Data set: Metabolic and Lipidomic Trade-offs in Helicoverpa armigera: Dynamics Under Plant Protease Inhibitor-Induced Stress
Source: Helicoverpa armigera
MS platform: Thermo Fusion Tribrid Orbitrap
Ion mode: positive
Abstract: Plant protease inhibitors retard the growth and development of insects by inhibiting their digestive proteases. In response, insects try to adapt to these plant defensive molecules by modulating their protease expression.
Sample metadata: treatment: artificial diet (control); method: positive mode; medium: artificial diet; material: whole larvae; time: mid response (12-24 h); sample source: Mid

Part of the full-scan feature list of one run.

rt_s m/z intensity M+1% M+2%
103 498.2558 2.2e6 25 4
103 951.5414 2.0e6 50 16
103 1035.6347 1.9e6 55 20
103 836.5362 1.5e6 56 17
105 579.2892 2.6e6 28 7
105 997.5465 1.2e6 66 24
107 258.2774 4.6e6 20 2
107 856.5623 3.1e6 53 14
108 468.3055 1.1e7 24 3
108 407.2877 4.7e6 27 2
108 478.3182 4.4e6 38 6
108 429.2695 1.4e6 23 -
110 506.3210 2.8e6 28 6
110 480.3053 1.6e6 23 -
112 357.2723 5.8e6 22 2
112 379.2542 1.7e6 21 3
114 372.3083 1.4e6 24 -
117 300.2877 2.4e6 21 -
117 516.3033 2.3e6 26 -
117 353.2662 1.7e6 23 3
120 494.3210 2.0e7 27 4
120 393.2585 2.2e6 24 4
123 316.3188 4.4e6 21 2
123 349.2325 1.4e6 20 -
125 277.2143 2.7e6 21 2
125 317.2065 1.9e6 20 -
127 351.2482 7.4e6 21 -
127 279.2299 1.6e6 20 -
127 367.2220 1.2e6 - -
129 311.2559 2.7e6 17 1
129 295.2247 1.7e6 - -
129 485.2864 1.5e6 38 -
131 558.2920 6.8e6 32 -
131 836.5357 2.7e6 - -
131 383.2878 2.5e6 24 -
132 542.3181 3.9e7 27 5
132 1061.6476 1.2e7 58 18
132 482.3208 2.9e6 27 -
132 1062.1492 2.3e6 - -
132 1051.1536 2.2e6 - -
132 801.9829 2.0e6 - -
134 520.3602 6.0e6 28 -
134 502.3260 3.4e6 32 -
134 523.8751 1.4e6 - -
134 516.8344 1.3e6 - -
136 520.3189 1.1e7 35 -
136 520.3667 2.2e6 26 -
138 520.3368 1.1e9 29 5
138 1039.6653 8.4e7 57 21
138 997.6187 3.6e7 58 17
138 521.3157 2.6e6 - -
139 478.2896 1.9e8 24 4
139 955.5723 1.2e7 52 16
139 337.2713 8.7e6 23 2
139 520.3072 2.9e6 19 -
139 500.2717 2.4e6 26 -
139 1020.6043 1.4e6 31 -
139 520.2950 1.3e6 - -
143 524.2941 3.8e6 27 7
146 424.3392 8.7e6 24 -
148 409.3032 5.9e7 25 3
148 950.6147 3.7e6 53 18
148 487.2940 2.1e6 31 -
149 504.3205 1.2e7 31 5
149 886.5859 2.1e6 51 15
151 460.2790 1.3e6 24 -
153 508.3364 2.3e6 27 -
155 431.2851 3.5e6 28 5
156 1019.6011 2.0e6 - -
158 374.3603 5.2e6 24 4
158 849.6638 1.6e6 51 11
162 330.3344 8.0e7 21 2
169 532.3515 2.2e6 33 16
169 838.5518 1.6e6 51 -
176 814.5518 4.0e6 51 15
176 286.3084 2.5e6 19 2
176 496.3156 1.2e6 29 -
178 496.3368 1.8e8 26 5
178 518.3187 1.7e7 27 -
178 534.2922 2.7e6 29 7
178 1013.6479 2.1e6 56 -
178 991.6661 1.7e6 64 16
183 356.3498 2.1e7 24 3
189 407.2853 1.9e6 21 -
190 385.3034 8.9e6 24 3
190 400.3394 7.4e6 24 3
194 544.3339 3.1e7 29 5
194 560.3076 3.4e6 29 8
194 1039.6633 1.6e6 55 -
196 1065.6788 7.4e6 58 20
196 805.0064 1.8e6 89 -
198 522.3524 5.4e8 29 5
198 1043.6967 2.0e7 58 20
198 1017.6816 3.9e6 52 19
198 454.2899 2.2e6 24 -
198 504.3419 1.7e6 24 -
199 522.3345 4.5e6 30 -
199 522.3297 4.0e6 34 -
199 522.3227 1.4e6 26 -
201 480.3054 5.2e7 25 4
201 522.3430 7.8e6 19 -
201 1001.6503 7.5e6 64 20
201 339.2870 2.9e6 22 -
201 1023.6324 2.2e6 59 17
201 959.6042 1.9e6 53 16
203 502.2878 1.9e6 26 -
210 426.3550 1.5e7 28 4
214 411.3190 1.2e7 25 3
214 309.2403 3.6e6 20 2
214 433.3008 2.3e6 26 3
219 485.2866 2.9e7 33 6
219 502.3131 2.3e7 31 -
219 1006.6317 7.0e6 66 24
219 1028.6135 4.0e6 63 20
219 337.1986 1.2e6 23 -
221 548.3675 3.9e6 31 6
223 530.3440 4.6e6 36 -
223 523.2421 4.1e6 34 6
224 507.2685 8.5e6 35 6
226 529.3235 1.2e6 31 -
228 324.2874 1.4e6 21 2
230 510.3522 4.8e6 27 4
261 402.3915 2.5e6 26 3
262 377.2637 2.6e6 23 2
264 358.3657 4.0e7 24 3
266 534.4483 3.0e6 36 8
280 311.2560 5.3e6 20 2
280 279.2299 2.1e6 19 2
280 293.2455 1.4e6 19 -
284 314.3398 1.2e6 21 -
288 315.2508 1.9e7 20 2
288 337.2326 7.5e6 20 2
288 259.1886 2.5e6 15 -
288 360.3083 1.4e6 24 3
293 695.3877 3.2e6 43 8
295 682.3585 1.5e6 32 7
297 679.4137 1.0e7 42 10
297 659.2832 1.9e6 36 8
298 674.4589 1.6e7 43 11
298 654.3281 9.1e6 39 8
298 637.3015 2.0e6 36 8
300 428.3704 9.1e6 27 4
302 427.3004 6.7e6 23 3
302 387.3079 1.2e6 23 3
304 550.3832 1.4e6 29 6
311 524.3678 1.3e7 29 5
311 546.3496 3.5e6 31 5
315 601.3674 2.5e6 36 8
315 596.4120 1.9e6 38 8
322 563.3454 2.0e6 32 5
331 428.4069 7.0e6 29 4
335 353.2639 4.4e6 19 2
340 313.2716 1.3e6 22 2
344 532.3966 8.1e6 35 7
344 437.3387 5.9e6 33 5
344 455.3492 5.2e6 33 5
350 537.3517 5.6e6 36 7
355 523.3727 3.4e7 35 7
355 423.3595 2.9e7 33 5
355 441.3698 9.7e6 33 5
355 405.3489 6.2e6 31 5
355 539.3465 4.2e6 35 6
355 518.4174 3.5e6 35 7
355 379.2794 2.9e6 23 2
355 545.4279 2.5e6 35 7
355 501.3907 2.2e6 33 6
357 546.4482 1.2e6 36 -
363 624.4796 1.3e6 37 4
383 516.4016 1.6e6 36 5
385 521.3570 1.8e6 33 -
408 456.4018 3.0e6 31 5
412 455.3316 5.0e6 27 4
412 814.5544 1.7e6 49 -
414 703.5213 1.8e6 46 10
427 838.5520 2.2e6 50 15
428 816.5701 4.8e6 48 13
430 439.3153 7.5e6 30 4
430 455.2897 1.3e6 23 -
432 434.3602 2.7e7 29 5
432 357.3128 1.2e7 28 4
432 339.3023 3.9e6 29 3
434 456.4382 3.0e7 30 5
439 381.2950 5.2e6 24 3
439 739.6017 1.2e6 48 12
449 703.5213 2.6e6 45 -
463 391.2816 1.8e6 26 2
465 546.3425 2.3e6 31 5
465 925.5144 2.0e6 46 15
467 705.5370 1.6e6 46 11
467 687.5264 1.3e6 40 12
478 796.5438 2.5e6 48 -
480 798.5593 3.0e6 50 -
492 528.4953 1.8e6 35 6
508 484.4696 1.1e8 34 6
508 615.4558 6.1e6 41 -
508 610.5005 5.1e6 39 -
508 705.5371 2.1e6 41 -
508 575.4636 1.8e6 37 -
509 617.4722 2.7e6 39 6
509 666.5264 2.2e6 38 -
509 632.3908 1.7e6 42 10
509 932.6194 1.3e6 61 -
509 591.4562 1.3e6 34 -
511 668.5422 3.4e6 41 9
515 675.6720 2.0e7 49 12
515 338.3394 1.4e7 24 3
515 360.3212 2.2e6 25 -
517 934.6347 3.4e7 62 20
517 939.5894 6.3e6 64 21
519 707.5527 2.1e6 42 10
520 635.4955 2.1e6 42 9
522 673.4974 5.0e6 46 10
524 431.1761 3.4e7 28 4
524 800.5758 2.2e6 52 13
526 798.5595 4.7e6 47 -
526 661.5111 1.6e6 43 -
530 574.3737 1.5e6 32 6
532 685.5112 1.4e6 42 -
535 381.3701 4.5e6 27 4
537 687.5269 2.4e7 45 8
539 709.5083 2.8e6 45 10
541 556.5265 2.7e6 39 7
543 586.5005 1.4e6 38 -
544 612.5160 3.5e6 37 7
544 802.5334 1.3e6 56 14
552 736.4866 1.8e6 48 11
552 617.4713 1.7e6 36 -
554 502.4223 1.8e7 35 7
554 507.3774 4.5e6 35 7
554 425.3749 2.2e6 33 5
556 778.5333 1.0e7 51 14
561 649.4975 1.9e6 41 9
563 556.5265 6.5e6 39 7
563 800.5750 5.9e6 49 -
563 675.5129 5.7e6 44 10
567 559.4684 6.9e6 42 8
567 670.5577 1.9e6 45 11
567 774.5597 1.6e6 43 -
567 655.4872 1.4e6 48 13
569 599.4608 7.8e6 40 8
569 594.5056 6.9e6 - -
569 673.5237 6.5e6 42 9
569 577.4791 4.3e6 37 8
576 728.5179 4.2e6 45 11
576 653.4710 2.5e6 42 -
576 648.5157 1.3e6 48 -
578 512.4746 2.0e6 49 -
580 512.5006 4.2e8 35 7
580 663.5263 9.5e6 42 11
580 685.5084 1.5e6 46 -
582 689.5418 1.7e7 45 10
582 512.4785 2.6e6 44 -
582 534.4821 1.5e6 41 -
582 712.4864 1.3e6 43 11
584 512.4831 3.1e6 37 -
585 711.5237 3.3e6 50 12
587 804.5489 1.3e7 51 16
587 776.5153 1.7e6 44 -
587 826.5306 1.4e6 45 -
589 754.5331 1.7e7 47 12
589 431.3489 1.5e7 28 4
589 760.4838 4.4e6 49 6
589 633.4924 2.6e6 42 9
589 453.3309 1.6e6 24 -
589 597.4450 1.5e6 41 -
589 447.3438 1.4e6 32 -
589 782.4652 1.2e6 44 -
591 738.5021 7.5e7 46 11
591 780.5917 3.3e6 47 -
591 575.4622 2.9e6 39 -
593 780.5494 5.2e8 49 13
593 802.5302 3.5e7 50 7
593 592.4895 5.6e6 38 -
593 852.5543 3.0e6 56 16
593 803.0319 2.1e6 28 -
593 818.5049 1.3e6 48 -
595 675.5391 4.1e7 42 10
595 780.5072 3.8e6 48 12
595 697.5211 2.7e6 50 11
595 781.5088 1.8e6 26 -
595 639.5264 1.2e6 51 -
597 870.5173 2.5e6 57 13
597 595.5089 2.5e6 - -
597 665.5422 2.0e6 52 9
597 700.4870 1.3e6 35 -
598 409.4011 3.5e6 31 -
600 584.5574 2.0e6 43 -
604 535.4685 3.5e6 39 8
608 561.4840 1.0e7 40 8
608 764.5387 4.2e6 42 12
608 553.4790 2.8e6 40 7
608 688.4868 2.1e6 43 12
608 687.5391 1.7e6 40 -
608 570.5055 1.5e6 36 6
608 794.5726 1.2e6 48 15
608 615.4943 1.2e6 44 -
609 650.5313 1.2e7 41 9
609 596.5211 7.2e6 40 8
609 579.4945 7.1e6 43 8
609 601.4763 5.9e6 37 8
609 717.5495 5.5e6 45 10
609 655.4866 5.4e6 45 8
609 878.5696 3.1e6 50 15
609 691.5579 2.4e6 43 10
609 279.2298 1.4e6 20 -
611 768.5489 6.3e6 50 15
615 742.5335 6.8e6 45 10
615 526.5159 1.6e6 38 -
615 786.5224 1.5e6 54 -
617 730.5337 5.3e7 44 11
617 752.5152 4.3e6 42 -
619 778.5308 4.0e6 44 -
621 396.4171 2.5e6 26 -
621 608.5208 2.0e6 39 -
621 677.5557 1.8e6 44 13
621 591.4946 1.4e6 - -
621 802.5910 1.4e6 55 14
621 764.5176 1.3e6 49 15
623 740.5207 2.6e8 45 12
623 756.5526 1.0e8 46 11
623 714.5044 8.3e7 44 10
623 762.5003 7.2e6 49 -
623 806.5664 6.5e6 51 15
623 659.5088 2.9e6 47 9
623 736.4851 2.2e6 47 -
623 832.5798 1.9e6 58 -
626 782.6254 3.8e6 - -
626 782.4926 1.6e6 - -
628 776.1178 1.9e6 - -
628 789.1045 1.7e6 - -
628 551.4657 1.5e6 38 -
628 599.5024 1.2e6 54 -
629 782.5704 1.8e9 48 13
629 689.5584 4.9e6 52 -
629 719.5712 4.0e6 31 -
629 577.4834 2.0e6 - -
631 782.5370 1.2e7 - -
631 702.5070 1.8e6 41 -
635 701.5594 3.1e7 44 11
635 783.5557 7.5e6 - -
635 731.5715 2.4e6 40 -
635 782.5040 2.1e6 45 -
635 597.5290 1.7e6 - -
636 782.6135 6.6e6 - -
638 783.5392 5.6e6 - -
638 1184.3415 2.2e6 139 -
638 782.6491 1.3e6 - -
640 596.5254 4.2e6 - -
640 626.5357 2.5e6 - -
640 793.5580 2.4e6 92 -
640 782.6372 1.9e6 - -
641 805.0542 2.2e6 - -
641 863.5665 1.8e6 51 -
643 796.5929 3.1e6 46 -
645 661.5282 1.9e7 42 8
645 880.5911 7.3e6 53 15
645 652.5513 7.2e6 42 11
645 1194.8185 3.0e6 91 44
645 1195.3316 1.2e6 228 -
646 744.5540 3.2e7 43 11
646 728.5234 4.2e6 37 -
646 872.5378 1.5e6 69 -
646 820.5268 1.4e6 57 -
646 783.6271 1.3e6 - -
646 492.4779 1.2e6 41 -
648 540.5352 1.9e8 36 6
648 804.5515 4.5e7 48 11
648 563.5035 2.5e6 50 -
648 534.4882 2.4e6 35 -
648 778.5360 2.3e6 51 -
648 690.5077 2.3e6 36 -
648 510.4881 2.0e6 29 -
648 568.4930 1.7e6 - -
648 657.5065 1.4e6 46 -
648 608.5250 1.2e6 37 -
650 770.5701 2.2e7 50 13
650 808.5853 4.7e6 58 -
650 766.5362 1.8e6 - -
650 792.5505 1.4e6 - -
652 788.5426 3.1e6 57 -
652 724.5286 2.9e6 57 -
652 581.5141 1.3e6 48 -
653 738.5050 7.9e6 42 -
653 566.5508 1.9e6 45 -
653 703.5391 1.8e6 43 -
655 716.5230 2.5e8 43 10
655 725.5569 3.4e6 41 11
655 724.5723 2.5e6 57 56
655 575.5034 2.4e6 35 -
655 706.5391 2.1e6 47 -
657 593.5141 1.7e6 - -
657 610.5408 1.4e6 43 -
659 742.5387 2.3e8 45 12
659 703.5753 1.7e8 43 11
659 764.5203 5.5e6 40 -
659 733.5851 2.8e6 44 11
660 732.5542 3.1e7 38 9
660 606.5095 1.7e6 - -
662 715.5756 4.1e6 41 8
664 758.5701 1.1e9 47 12
